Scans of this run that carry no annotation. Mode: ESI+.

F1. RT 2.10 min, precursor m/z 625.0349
622.0288 100
623.0317 19
540.0060 12
477.9901 5
558.0172 4
475.9933 3
393.9712 3
455.9874 3
415.9726 2
541.0087 2

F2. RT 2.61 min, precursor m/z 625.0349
622.0290 100
623.0325 19
540.0063 12
477.9893 4
558.0168 4
393.9711 3
475.9943 2
455.9883 2
415.9745 2
541.0099 2

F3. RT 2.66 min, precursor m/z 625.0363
622.0287 100
623.0316 20
540.0063 12
477.9913 5
558.0170 4
475.9932 3
393.9722 2
455.9891 2
413.9769 2
541.0104 2

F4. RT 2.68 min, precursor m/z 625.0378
622.0288 100
623.0316 19
540.0066 12
477.9903 4
558.0178 4
475.9943 3
393.9706 3
455.9886 3
541.0077 2
413.9770 2

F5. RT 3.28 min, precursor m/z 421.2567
110.0712 100
290.1617 73
223.1562 70
251.1510 69
308.1723 38
178.1340 35
291.1640 13
224.1590 11
138.0665 10
252.1526 9

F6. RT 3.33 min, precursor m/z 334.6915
110.0711 100
278.1260 27
86.0957 26
296.1365 26
260.1136 20
223.1552 20
225.0976 18
179.0973 14
251.1493 12
197.1057 11

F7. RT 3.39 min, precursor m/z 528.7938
364.2153 100
528.7942 63
187.1440 54
364.7159 34
355.6997 15
215.1393 14
70.0637 12
86.0975 10
175.1173 9
365.2193 9

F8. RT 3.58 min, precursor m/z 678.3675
173.1284 100
642.3572 40
201.1241 39
258.1454 24
643.3569 13
327.1678 12
174.1321 12
345.1771 12
339.2011 11
240.1364 10

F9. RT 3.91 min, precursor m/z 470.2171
276.1744 100
231.1168 50
294.1870 25
277.1786 21
216.0958 15
232.1226 13
86.0942 12
132.1049 12
251.1546 12
110.0714 11

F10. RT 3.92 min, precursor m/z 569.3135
569.3152 100
396.8874 5

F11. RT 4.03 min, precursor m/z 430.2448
216.1237 100
123.1176 23
115.0378 16
159.0635 13
430.2423 12
217.1273 10
99.0433 9
176.0906 8
242.1388 5
298.1946 5

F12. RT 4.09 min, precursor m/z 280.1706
216.0944 100
215.0864 64
231.1179 42
205.1016 25
191.0833 22
232.1215 12
115.0554 10
217.0987 8
228.0972 7
262.1577 6

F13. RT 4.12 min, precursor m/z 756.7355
173.1287 100
201.1233 20
258.1453 18
174.1331 12
327.1604 10
345.1776 9
240.1390 9
101.0714 6
422.2397 6
86.0975 6

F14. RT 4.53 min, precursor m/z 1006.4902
1006.4912 100
263.1393 55
809.3765 55
808.8796 47
732.3397 27
395.2315 25
731.8384 25
367.2352 24
809.8792 24
464.2146 19

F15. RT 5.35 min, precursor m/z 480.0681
304.0354 100
306.0323 37
305.0390 14
307.0367 4

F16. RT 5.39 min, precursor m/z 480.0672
304.0353 100
306.0312 47
305.0370 19
307.0363 8
163.1172 7
126.0229 7
215.1775 5

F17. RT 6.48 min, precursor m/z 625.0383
622.0287 100
623.0314 19
540.0059 11
477.9904 4
558.0167 4
475.9948 3
393.9720 3
455.9875 2
541.0106 2
415.9723 1

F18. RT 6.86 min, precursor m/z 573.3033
313.2757 100
314.2773 23
155.0115 16
257.2509 6
239.2425 4
85.0983 3

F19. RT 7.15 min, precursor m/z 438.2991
266.2854 100
284.2961 26
267.2884 20
155.0098 9
364.2576 7
438.2943 7
285.2993 6
420.2852 4
98.9818 3
95.0858 3

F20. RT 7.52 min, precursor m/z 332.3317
240.2690 100
332.3329 99
91.0533 76
241.2742 16

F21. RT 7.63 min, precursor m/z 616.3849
540.0030 100
477.9945 98
558.0204 57
351.9561 44
441.2823 39
292.1216 39
457.9807 37
413.9771 29
331.9502 26
264.1266 26

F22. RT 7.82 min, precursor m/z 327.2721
186.2222 100
77.0038 45
95.0164 15
184.2072 15
105.0686 12
121.0996 12
309.2663 11
213.1662 10
119.0863 10
123.0791 10

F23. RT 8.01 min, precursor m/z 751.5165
751.5169 100

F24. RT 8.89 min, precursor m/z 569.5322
569.5345 100
551.5259 11
317.2440 10
535.3356 9
331.2980 8
109.0999 8
184.8921 6
279.1208 5
95.0861 5
149.1037 5

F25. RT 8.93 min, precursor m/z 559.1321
559.1307 100
357.0712 8
227.0439 6
223.0641 6
301.0621 6
225.0447 5
356.0717 4
287.0078 4
299.0656 3
224.0634 3

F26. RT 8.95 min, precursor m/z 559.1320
559.1320 100
357.0707 10
301.0572 6
287.0087 6
299.0635 5
225.0417 4
557.3484 4
227.0386 4
300.0609 4
224.0652 4

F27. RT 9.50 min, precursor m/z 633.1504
633.1497 100
357.0694 13
223.0637 7
355.0720 6
299.0642 6
356.0710 6
287.0088 5
301.0615 4
285.0112 4
300.0645 3

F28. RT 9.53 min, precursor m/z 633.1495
633.1481 100
357.0688 11
223.0627 8
356.0734 6
358.0699 6
355.0658 5
301.0568 4
299.0653 4
361.0257 3
225.0620 3

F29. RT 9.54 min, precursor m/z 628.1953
355.0703 100
223.0647 55
299.0618 43
356.0703 35
285.0119 28
225.0465 22
357.0696 21
371.0978 17
359.0279 17
281.0482 13

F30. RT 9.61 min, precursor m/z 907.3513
907.3497 100
886.3743 1
887.3802 1
515.1953 1
284.8157 1

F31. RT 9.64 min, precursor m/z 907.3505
907.3510 100
886.3695 1
346.7891 1
515.1899 1
181.0860 1

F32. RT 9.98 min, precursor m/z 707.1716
707.1685 100
355.0691 8
357.0667 8
299.0625 6
356.0701 5
223.0630 4
361.0247 4
358.0659 4
225.0616 4
301.0621 4

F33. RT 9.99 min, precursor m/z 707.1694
707.1675 100
357.0702 13
355.0705 8
356.0682 7
223.0634 5
299.0639 5
358.0699 5
361.0271 4
300.0633 4
373.1037 3

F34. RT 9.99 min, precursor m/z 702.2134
355.0705 100
359.0291 45
299.0617 45
223.0644 34
356.0721 33
371.1038 26
285.0096 24
429.0872 20
360.0295 13
357.0683 13

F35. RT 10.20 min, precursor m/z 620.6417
540.0065 100
477.9900 36
558.0175 31
475.9944 25
393.9719 22
455.9897 20
413.9780 14
415.9709 13
541.0099 13
331.9563 12

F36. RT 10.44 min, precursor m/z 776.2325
355.0704 100
359.0288 45
299.0625 43
223.0632 36
356.0712 31
371.1016 31
357.0675 26
429.0883 22
285.0107 21
281.0504 16

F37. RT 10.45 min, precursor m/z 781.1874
781.1893 100
357.0696 18
355.0705 16
356.0717 15
299.0616 11
361.0280 10
300.0623 9
223.0633 7
301.0602 7
360.0286 7

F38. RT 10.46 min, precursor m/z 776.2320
355.0704 100
299.0630 37
359.0293 33
223.0643 31
356.0729 31
371.1011 29
285.0097 20
429.0910 19
357.0690 19
372.1031 14

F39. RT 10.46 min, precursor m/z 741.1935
299.0619 100
359.0291 58
281.0522 33
225.0443 31
239.0965 29
149.0455 29
415.0380 28
300.0603 25
301.0634 22
344.9776 19

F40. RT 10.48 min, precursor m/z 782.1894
782.1872 100
355.0739 14
357.0631 11
299.0629 9
356.0687 8
301.0602 7
374.1003 7
361.0262 7
284.8145 6
373.1007 6

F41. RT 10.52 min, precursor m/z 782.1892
782.1868 100
355.0709 12
190.9025 12
356.0695 11
299.0663 10
357.0625 10
361.0284 10
301.0563 9
300.0748 9
358.0655 8

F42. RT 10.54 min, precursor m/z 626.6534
623.0300 100
624.0354 81
541.0118 14
625.0354 11
542.0069 10
355.0736 9
479.9914 7
622.0385 6
190.9001 6
393.9662 6

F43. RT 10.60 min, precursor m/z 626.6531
623.0303 100
624.0336 78
541.0084 20
625.0352 14
559.0229 9
355.0713 9
542.0117 8
540.0077 6
456.9944 5
331.9500 5

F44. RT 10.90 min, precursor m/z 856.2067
357.0691 100
355.0716 83
856.2049 80
356.0725 74
358.0673 60
301.0605 43
361.0263 40
373.0988 35
359.0305 34
223.0644 32

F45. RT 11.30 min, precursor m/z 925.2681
355.0698 100
371.1020 49
356.0717 36
429.0898 36
359.0285 30
299.0625 27
357.0712 23
372.1038 17
445.1190 15
223.0636 15

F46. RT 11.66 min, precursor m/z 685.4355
685.4360 100
685.2991 1
685.5372 1

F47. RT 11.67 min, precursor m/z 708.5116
551.3297 100
607.3896 72
663.4499 65
495.2676 64
608.3930 38
552.3324 38
664.4584 32
496.2715 25
439.2018 19
665.4556 10

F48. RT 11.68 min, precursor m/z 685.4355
685.4363 100

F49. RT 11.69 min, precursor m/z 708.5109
607.3923 100
551.3299 86
495.2674 83
663.4536 74
608.3987 40
664.4558 32
552.3347 31
496.2706 25
439.2046 14
609.3940 11

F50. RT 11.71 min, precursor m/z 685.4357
685.4357 100

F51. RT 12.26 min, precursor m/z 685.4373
685.4384 100
226.9527 8
132.9853 5
683.4352 4
253.1060 4
158.9640 4
218.9222 3
683.3751 3
123.0421 3
204.0683 3

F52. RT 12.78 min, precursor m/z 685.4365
685.4340 100
226.9522 26
90.9761 9
158.9640 8
162.0503 7
216.9191 6
184.8905 5
80.9501 4
253.1014 4

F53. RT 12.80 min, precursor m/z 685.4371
685.4393 100
226.9489 14
175.0335 9
158.9641 8
90.9762 7
132.9887 5
209.0805 5
64.9755 4
80.9468 4
238.9502 4

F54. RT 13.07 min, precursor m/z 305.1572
305.1590 100
80.9459 13
132.9861 12
303.1427 10

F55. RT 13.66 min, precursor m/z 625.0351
622.0288 100
623.0316 19
540.0067 12
477.9903 5
558.0158 4
475.9947 3
393.9719 3
455.9887 2
541.0097 2
415.9721 2

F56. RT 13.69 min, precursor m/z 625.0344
622.0287 100
623.0313 20
540.0062 11
477.9900 4
558.0164 3
393.9718 2
475.9940 2
455.9874 2
415.9732 2
413.9771 2

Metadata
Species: Homo sapiens
Mass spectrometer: maXis
Clinical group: AIDS
Method: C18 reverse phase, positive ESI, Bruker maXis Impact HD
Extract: ethanol-water (9:1)
Material: blood plasma
Title: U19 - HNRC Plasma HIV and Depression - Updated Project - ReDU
